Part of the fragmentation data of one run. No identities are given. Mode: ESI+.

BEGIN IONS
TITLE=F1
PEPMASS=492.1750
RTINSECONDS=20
150.0585 100
133.0321 43
104.0538 23
151.0611 8
102.0563 5
152.0552 4
147.1129 4
134.0354 3
130.0872 2
135.0286 2
END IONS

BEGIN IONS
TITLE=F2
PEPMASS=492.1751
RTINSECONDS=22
150.0586 100
133.0316 42
104.0535 28
151.0611 12
152.0552 5
102.0560 4
134.0338 4
147.1136 2
135.0282 2
END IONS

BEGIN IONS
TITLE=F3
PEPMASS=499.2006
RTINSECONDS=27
261.0946 100
262.0987 13
259.0792 12
260.0840 2
END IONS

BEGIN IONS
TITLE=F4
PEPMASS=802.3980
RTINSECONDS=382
337.2741 100
338.2774 23
430.1114 20
412.1001 14
220.0366 13
352.0790 12
766.3768 11
350.1452 10
448.1219 9
748.3690 8
767.3830 8
368.1570 7
286.0696 6
784.3834 5
339.2843 5
688.3488 4
268.0603 4
556.3011 4
394.0891 4
431.1163 4
332.1371 3
382.0891 3
413.1025 3
749.3771 3
188.0909 3
314.1233 3
351.1480 3
437.1902 3
689.3497 3
785.3953 3
802.3973 3
449.1223 2
334.0691 2
622.3342 2
718.3491 2
370.0885 2
END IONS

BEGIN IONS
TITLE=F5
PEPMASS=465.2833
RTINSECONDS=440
465.2841 100
337.2054 9
353.2084 7
177.0076 6
END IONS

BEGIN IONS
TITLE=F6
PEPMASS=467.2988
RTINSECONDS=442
467.2986 100
465.2828 20
354.2040 4
371.2153 4
END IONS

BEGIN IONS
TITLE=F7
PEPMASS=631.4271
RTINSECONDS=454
353.2013 100
335.1894 26
354.2034 19
631.4254 11
319.2234 10
371.2103 8
231.0896 7
337.2392 7
198.1497 6
336.1957 5
271.1213 5
269.1131 4
341.2046 4
337.1029 4
355.2045 4
232.0949 3
253.1079 3
229.0734 3
372.2100 3
338.1114 3
272.1276 3
END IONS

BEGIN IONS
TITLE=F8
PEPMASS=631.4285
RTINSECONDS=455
353.2002 100
335.1906 35
354.2043 21
371.2086 13
319.2244 13
198.1476 9
231.0885 8
336.1951 7
631.4296 7
213.0733 6
341.2073 4
247.0907 3
337.1016 3
229.0719 3
306.2816 3
355.2027 3
372.2199 3
END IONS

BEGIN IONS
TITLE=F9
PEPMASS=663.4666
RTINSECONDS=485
663.4667 100
184.0736 2
319.1984 2
END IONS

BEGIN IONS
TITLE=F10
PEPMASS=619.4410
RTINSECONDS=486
619.4415 100
540.0073 75
477.9905 34
558.0154 26
475.9941 19
455.9865 14
393.9724 13
415.9719 11
413.9787 10
331.9553 7
541.0081 6
351.9611 6
289.9424 6
353.9567 5
457.9820 5
287.9498 4
395.9677 4
329.9590 4
291.9395 4
349.9650 3
352.9496 3
373.9674 3
391.9687 2
333.9486 2
269.9377 2
539.9158 2
494.0059 2
433.9829 2
371.9637 2
247.9327 2
290.9292 2
292.9197 2
309.9531 2
478.9900 2
END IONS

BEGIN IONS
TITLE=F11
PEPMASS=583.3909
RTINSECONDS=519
583.3950 100
447.2946 5
END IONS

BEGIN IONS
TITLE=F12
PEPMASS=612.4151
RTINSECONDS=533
612.4126 100
389.2547 6
END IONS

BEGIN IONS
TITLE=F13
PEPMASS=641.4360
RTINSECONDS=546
641.4379 100
505.3397 4
447.2879 3
END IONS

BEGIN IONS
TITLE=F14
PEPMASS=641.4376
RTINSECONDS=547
641.4390 100
505.3468 5
END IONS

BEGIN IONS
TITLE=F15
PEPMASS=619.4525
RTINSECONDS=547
540.0085 100
558.0196 37
477.9935 34
455.9904 19
393.9733 18
475.9944 16
415.9753 16
541.0091 9
413.9736 9
351.9631 9
331.9536 8
559.0240 7
457.9831 7
289.9423 6
353.9621 4
478.9818 4
395.9696 4
290.9277 4
416.9532 4
616.5005 3
373.9682 3
309.9515 3
291.9425 3
333.9494 3
329.9576 3
411.9912 3
287.9537 3
248.9779 2
280.2657 2
352.9472 2
494.0074 2
371.9632 2
245.9388 2
391.9741 2
115.0772 2
496.0024 2
END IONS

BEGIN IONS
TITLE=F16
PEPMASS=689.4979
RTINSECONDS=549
689.4979 100
549.4885 17
687.4883 9
686.4678 7
184.0723 6
409.2570 4
622.0335 3
END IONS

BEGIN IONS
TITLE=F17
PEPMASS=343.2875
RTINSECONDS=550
184.0736 100
264.2697 69
124.9993 22
265.2748 12
86.0960 5
256.2648 4
185.0778 4
END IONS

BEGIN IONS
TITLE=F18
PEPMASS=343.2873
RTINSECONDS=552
184.0745 100
264.2691 71
125.0004 28
185.0769 9
265.2765 8
98.9865 5
256.2655 4
END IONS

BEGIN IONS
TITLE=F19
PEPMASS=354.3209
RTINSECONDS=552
184.0735 100
264.2690 68
124.9997 20
265.2741 14
86.0971 9
185.0775 3
95.0871 3
END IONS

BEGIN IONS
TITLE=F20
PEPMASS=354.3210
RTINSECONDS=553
184.0741 100
264.2698 71
124.9996 18
265.2726 11
185.0776 8
86.0975 7
82.0669 4
256.2643 3
266.2755 3
186.0786 2
END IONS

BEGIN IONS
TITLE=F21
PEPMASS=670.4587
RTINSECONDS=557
670.4587 100
575.5023 7
505.3311 4
117.0887 4
668.4473 4
283.2659 3
END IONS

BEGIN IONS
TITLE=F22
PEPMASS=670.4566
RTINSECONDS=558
670.4595 100
575.5139 5
667.4307 5
117.0914 5
622.0238 4
576.5209 4
389.2503 3
505.3401 3
447.2976 3
END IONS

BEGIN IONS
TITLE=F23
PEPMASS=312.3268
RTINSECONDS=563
312.3275 100
88.0771 15
END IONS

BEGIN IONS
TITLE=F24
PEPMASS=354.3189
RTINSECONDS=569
184.0739 100
264.2685 85
124.9996 22
265.2730 18
86.0975 9
185.0742 6
256.2628 5
77.0079 4
END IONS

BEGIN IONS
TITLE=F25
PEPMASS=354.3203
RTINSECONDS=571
184.0744 100
264.2695 82
125.0005 19
265.2733 13
86.0973 8
185.0776 6
264.2242 5
END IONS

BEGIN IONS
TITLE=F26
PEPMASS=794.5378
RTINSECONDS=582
220.0379 100
184.0749 17
794.5366 11
221.0425 8
122.0602 6
575.5036 3
END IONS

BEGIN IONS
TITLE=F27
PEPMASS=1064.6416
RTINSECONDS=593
599.5070 100
600.5080 37
430.1125 22
1028.6123 19
412.1004 18
448.1226 15
220.0385 13
1029.6144 12
1010.6014 10
352.0798 10
1046.6250 10
350.1448 9
368.1559 9
601.5105 9
1047.6201 7
818.5356 6
950.5805 6
332.1389 5
382.0899 5
286.0668 5
1064.6410 5
268.0596 4
431.1159 4
1030.6161 4
394.0907 4
951.5922 4
1011.6191 4
466.1303 3
370.0885 3
413.1058 3
314.1239 3
263.2382 3
334.0718 2
351.1438 2
968.5895 2
449.1261 2
END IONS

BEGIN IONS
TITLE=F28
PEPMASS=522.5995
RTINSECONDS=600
522.5988 100
381.3284 3
END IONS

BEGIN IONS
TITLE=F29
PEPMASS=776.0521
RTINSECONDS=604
184.0735 100
447.2933 5
737.5082 5
175.1330 5
115.0750 4
503.3218 4
331.2093 4
563.3853 4
774.5102 4
772.5464 4
773.0195 4
679.4672 4
185.0772 4
621.4238 4
387.2832 4
773.5351 4
389.2541 3
117.0880 3
773.6379 3
233.1741 3
146.9833 3
719.4791 3
409.2799 3
86.0996 3
474.3209 3
END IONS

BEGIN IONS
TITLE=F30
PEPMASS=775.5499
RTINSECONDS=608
184.0739 100
772.0197 24
772.5295 16
447.2915 14
773.5229 12
389.2549 10
185.0765 9
773.0102 9
503.3165 8
115.0756 7
175.1326 7
493.3925 7
117.0885 6
771.5189 6
157.1222 6
603.5302 6
563.3768 6
END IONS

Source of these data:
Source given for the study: food metagenome
Instrument: maXis
Study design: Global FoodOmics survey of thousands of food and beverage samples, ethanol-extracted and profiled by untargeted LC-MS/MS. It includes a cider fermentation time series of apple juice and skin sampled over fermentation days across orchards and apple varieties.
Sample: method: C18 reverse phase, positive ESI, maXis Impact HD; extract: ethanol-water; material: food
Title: GFOP - Food - Plate1-26;28
